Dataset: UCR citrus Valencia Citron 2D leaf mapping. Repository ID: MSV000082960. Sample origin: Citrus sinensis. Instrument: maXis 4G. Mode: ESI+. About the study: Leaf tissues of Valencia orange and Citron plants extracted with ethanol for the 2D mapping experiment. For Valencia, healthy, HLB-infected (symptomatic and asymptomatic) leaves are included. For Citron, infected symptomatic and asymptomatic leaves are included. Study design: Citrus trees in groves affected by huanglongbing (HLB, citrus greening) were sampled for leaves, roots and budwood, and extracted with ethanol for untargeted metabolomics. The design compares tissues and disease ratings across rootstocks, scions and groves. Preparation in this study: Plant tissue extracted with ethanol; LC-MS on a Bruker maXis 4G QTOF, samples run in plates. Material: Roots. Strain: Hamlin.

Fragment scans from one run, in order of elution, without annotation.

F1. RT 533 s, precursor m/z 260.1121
m/e  height
158.0716  13
180.0644  13
199.0762  14
200.0835  17
204.9440  15
205.0474  28
209.0697  16
214.0952  15
217.0495  36
219.0864  28
227.0677  61
228.0923  26
229.0477  100
236.9830  14
237.0979  39
244.0725  27
247.0897  18
248.0810  16
249.1060  94
252.1989  13
257.1009  16
258.1091  44

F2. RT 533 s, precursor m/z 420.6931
m/e  height
239.9902  3
259.0954  4
305.7049  3
317.0643  3
353.1823  3
363.2034  3
365.1826  4
366.1390  4
387.1134  4
388.3905  4
390.1485  3
400.1770  7
400.6773  4
401.4174  3
403.1928  4
409.1870  100
409.6888  51
410.1838  12
418.1904  29
418.6980  14
419.1661  10
420.6978  8

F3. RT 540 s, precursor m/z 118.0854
m/e  height
115.0264  7
118.0859  100

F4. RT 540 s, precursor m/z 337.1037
m/e  height
93.0691  11
140.9744  11
203.0232  9
243.0600  14
268.9135  14
279.1784  17
281.2216  9
283.1339  14
288.8652  11
294.0790  9
296.1667  11
302.9105  9
304.9383  11
312.9350  9
314.6768  13
321.2563  15
324.0866  15
326.6996  15
327.1345  9
335.1393  15
335.2398  9
337.1071  100

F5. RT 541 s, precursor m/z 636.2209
m/e  height
235.1296  6
284.0915  7
296.7711  7
311.2815  6
321.3640  6
324.0826  68
325.0836  10
335.1245  100
336.1302  21
361.1104  6
379.1989  6
387.8561  7
395.0501  10
414.1445  8
425.2845  6
476.6849  7
537.1414  6
567.2501  6
603.5204  9
604.0251  6
633.8285  6
636.2230  71

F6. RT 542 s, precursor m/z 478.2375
m/e  height
157.0884  6
175.0393  7
182.0975  5
194.0961  6
195.1024  6
206.0941  8
218.0974  5
220.1107  28
221.1238  8
222.1220  6
233.1236  5
234.1271  20
235.1319  28
250.1590  100
251.1611  35
316.2067  10
354.1105  7
420.1593  6
422.1715  12
423.1769  6
433.8462  6
478.2381  100

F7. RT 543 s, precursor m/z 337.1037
m/e  height
115.0386  14
141.0594  22
203.0658  12
211.1349  12
215.0353  15
226.1508  12
237.1461  15
239.0480  15
253.1784  24
256.8467  12
260.0065  12
261.1409  20
263.2426  16
283.9035  14
289.2464  12
294.2209  15
311.9041  12
313.1428  13
316.8958  13
331.1061  12
335.2581  67
337.1052  100

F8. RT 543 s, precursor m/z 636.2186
m/e  height
91.0533  14
170.0342  13
203.0832  15
232.1161  15
243.1038  15
313.1445  19
324.0829  78
325.0858  33
335.1290  100
379.1687  14
381.2068  19
427.7522  13
444.9608  16
480.2551  18
501.2212  15
509.1197  14
513.9914  22
588.2823  15
604.0376  23
613.3856  14
633.2797  16
636.2200  42

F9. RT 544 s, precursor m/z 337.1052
m/e  height
111.1166  9
127.0358  17
159.1021  7
166.0205  7
179.1381  9
183.0976  9
194.1250  8
225.1496  13
249.2852  10
250.0224  10
252.1800  10
266.9514  9
276.8978  11
300.9244  13
301.0452  8
303.0449  15
307.9061  9
312.8543  13
315.0888  10
317.1872  10
335.2634  21
337.1039  100

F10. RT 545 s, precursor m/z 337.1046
m/e  height
85.0963  12
135.0821  19
213.0561  8
217.8759  8
229.8909  9
234.1048  10
244.9099  9
256.8588  12
259.1055  10
265.0078  16
267.1107  8
291.0159  9
292.8803  12
307.1787  8
308.8127  12
308.9050  9
310.8821  10
314.6606  8
323.3935  10
326.1078  11
327.1410  9
337.1082  100

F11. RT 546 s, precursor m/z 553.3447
m/e  height
158.0579  4
180.0799  4
181.0869  10
184.1131  5
196.1121  25
197.1142  6
250.1651  7
252.1138  4
252.1720  100
253.1779  15
266.1537  6
268.1701  8
310.1090  4
392.7521  3
486.1322  3
487.1340  6
497.2733  4
500.2892  3
509.2778  4
527.4962  5
551.3307  5
553.3452  8

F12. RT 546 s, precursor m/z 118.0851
m/e  height
96.9951  18
118.0867  100

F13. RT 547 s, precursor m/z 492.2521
m/e  height
181.0912  3
196.1099  4
207.0995  2
220.1132  3
221.1140  4
234.1283  8
235.1336  14
236.1376  5
250.1586  100
251.1616  17
252.1732  4

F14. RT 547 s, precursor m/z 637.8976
m/e  height
320.0967  11
324.0819  29
325.0847  12
335.1344  18
339.2008  10
340.1192  10
340.6689  12
346.1077  10
366.7130  10
439.2514  10
439.9403  10
446.2732  12
452.4642  10
454.8460  10
559.2418  10
616.1976  11
622.8871  14
628.8857  12
629.3915  12
635.2477  10
636.2168  52
637.9021  100

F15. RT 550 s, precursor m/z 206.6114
m/e  height
95.0851  8
111.9766  6
128.9894  9
134.0979  13
141.0976  9
143.0070  5
143.9981  8
146.9887  8
149.1111  11
153.0914  14
172.8438  8
174.0952  13
179.0236  12
184.9203  9
185.0485  12
195.1046  34
196.1088  8
198.9381  11
204.0696  7
204.1062  100
205.0932  7

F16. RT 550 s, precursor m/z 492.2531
m/e  height
194.0966  3
196.1106  4
220.1141  11
221.1168  3
234.1282  12
235.1354  18
250.1590  100
251.1614  26
252.1754  8
253.1807  2

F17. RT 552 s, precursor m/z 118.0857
m/e  height
116.9706  14
117.8459  8
118.0197  8
118.0859  100

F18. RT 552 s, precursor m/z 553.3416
m/e  height
178.1336  4
184.1116  4
194.0903  4
196.1122  26
198.1021  4
229.0921  4
250.1599  9
251.1623  4
252.0959  4
252.1739  100
253.1755  22
310.1050  7
338.0997  8
430.7985  4
445.2687  4
467.1266  4
472.7921  4
495.2807  4
530.4932  4
551.2344  5
551.3051  7
551.3328  7

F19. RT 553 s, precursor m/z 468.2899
m/e  height
161.1307  18
163.0750  25
179.1353  15
181.0871  19
201.0938  25
207.1038  16
220.1106  32
234.1296  31
235.1310  19
250.1591  100
251.1613  15
252.1743  35
256.1342  14
261.1301  13
298.1160  13
315.6872  15
357.8921  14
394.1781  23
412.8456  14
451.2739  17
466.2719  89
468.2832  42

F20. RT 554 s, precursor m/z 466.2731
m/e  height
152.9551  6
201.0907  7
208.0887  8
220.1107  18
229.0849  14
230.0933  6
231.1044  8
234.1079  6
234.1312  7
235.1346  27
244.1067  6
250.1588  88
251.1626  16
290.9006  7
291.8614  6
313.2292  6
390.1869  6
394.1828  6
446.1740  9
449.2655  8
464.0642  7
466.2763  100

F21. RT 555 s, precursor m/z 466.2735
m/e  height
163.0780  7
191.0952  7
196.1168  9
220.1103  12
229.0806  14
234.1271  17
235.1337  12
245.1153  6
248.1403  8
250.1567  81
251.1619  18
252.1749  6
275.1621  6
338.9050  6
364.1638  6
368.1690  9
410.1931  8
449.2693  14
451.3358  6
463.3073  6
464.2451  7
466.2728  100

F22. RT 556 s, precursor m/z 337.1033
m/e  height
98.1060  10
107.0866  11
162.9372  9
186.0450  9
221.1030  9
239.2190  12
241.1796  12
250.1581  9
258.9105  9
281.0708  16
287.0232  8
303.0259  9
307.1136  15
308.9162  16
312.1960  10
315.1098  25
316.8480  10
322.0983  12
327.7139  10
330.2052  9
332.8742  9
337.1078  100

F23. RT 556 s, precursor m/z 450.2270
m/e  height
105.0716  5
187.0795  5
285.0254  5
285.0615  20
288.0856  8
299.0776  6
300.0585  8
300.0869  25
301.0903  7
311.0843  8
314.1050  6
326.1067  20
336.8532  5
360.3874  7
363.6815  7
372.0007  5
388.4519  5
396.8347  5
405.9451  5
410.8854  6
430.2529  5
450.2301  100

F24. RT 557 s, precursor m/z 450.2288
m/e  height
113.0592  9
187.0394  9
235.0685  10
238.0801  9
243.0667  8
285.0634  14
288.1104  11
292.8770  9
297.1030  9
300.0862  35
301.0843  10
311.0799  12
339.8298  9
349.1275  12
362.1314  12
368.2046  9
370.0714  14
374.7882  14
377.1664  13
388.0757  10
421.6569  9
450.2261  100

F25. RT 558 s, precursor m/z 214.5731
m/e  height
76.0428  17
97.9691  12
134.0735  11
139.0246  16
147.0400  17
150.0498  18
158.0330  16
161.9893  10
170.0728  11
174.9006  12
176.0366  17
184.0527  31
184.1977  12
187.0330  13
189.0723  17
193.0479  11
195.1737  14
203.0665  83
204.0564  11
211.0084  12
212.0276  13
212.0696  100

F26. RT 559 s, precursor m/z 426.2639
m/e  height
201.0559  8
215.0336  8
215.0708  4
217.0584  5
229.0862  4
245.0801  4
257.0797  22
258.0817  6
271.0946  11
272.0987  4
297.1109  4
313.1436  100
313.6913  3
314.1440  15
315.1486  5
341.1178  5
349.1122  3
362.1959  4
381.2066  65
382.2091  14
383.2048  4
387.1083  4

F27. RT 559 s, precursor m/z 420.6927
m/e  height
265.0700  2
265.0909  2
297.1144  3
313.1440  5
326.0930  3
332.0578  2
332.0759  2
332.1169  28
333.1081  3
341.1219  100
342.1275  7
343.1188  3
350.1271  36
351.1270  2
359.1353  3
363.0785  3
369.1037  4
375.1572  5
375.6521  2
387.1088  5
388.1155  2
419.1588  5

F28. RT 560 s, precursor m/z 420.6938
m/e  height
229.0528  3
257.0840  3
271.0950  3
312.0968  3
313.1414  3
330.0973  2
332.1183  28
333.1124  3
335.1092  5
337.0645  2
341.0734  3
341.1230  100
341.3176  3
342.1246  10
343.1152  3
350.1271  43
351.0824  3
351.1281  5
359.1363  5
387.1111  4
405.1220  3
419.1613  9

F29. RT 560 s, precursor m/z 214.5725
m/e  height
141.0747  10
146.9596  6
153.0119  6
161.0369  11
175.0348  12
176.0396  10
183.0280  10
185.0467  12
186.0697  10
188.0521  8
191.0457  17
193.0585  12
194.0467  7
194.1026  7
194.2265  10
195.1299  8
198.0523  8
199.0775  7
200.0531  19
203.0618  42
205.0604  8
212.0675  100

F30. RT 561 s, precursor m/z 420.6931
m/e  height
215.0355  3
227.0734  3
271.0900  3
313.1406  4
326.0969  3
327.1360  3
332.1159  32
332.2019  3
333.1234  3
335.1072  5
341.1220  100
341.8454  3
342.1242  10
343.1193  3
350.1275  60
351.1289  3
353.1296  4
363.0757  4
375.1501  3
375.6603  3
387.1072  11
419.1641  6
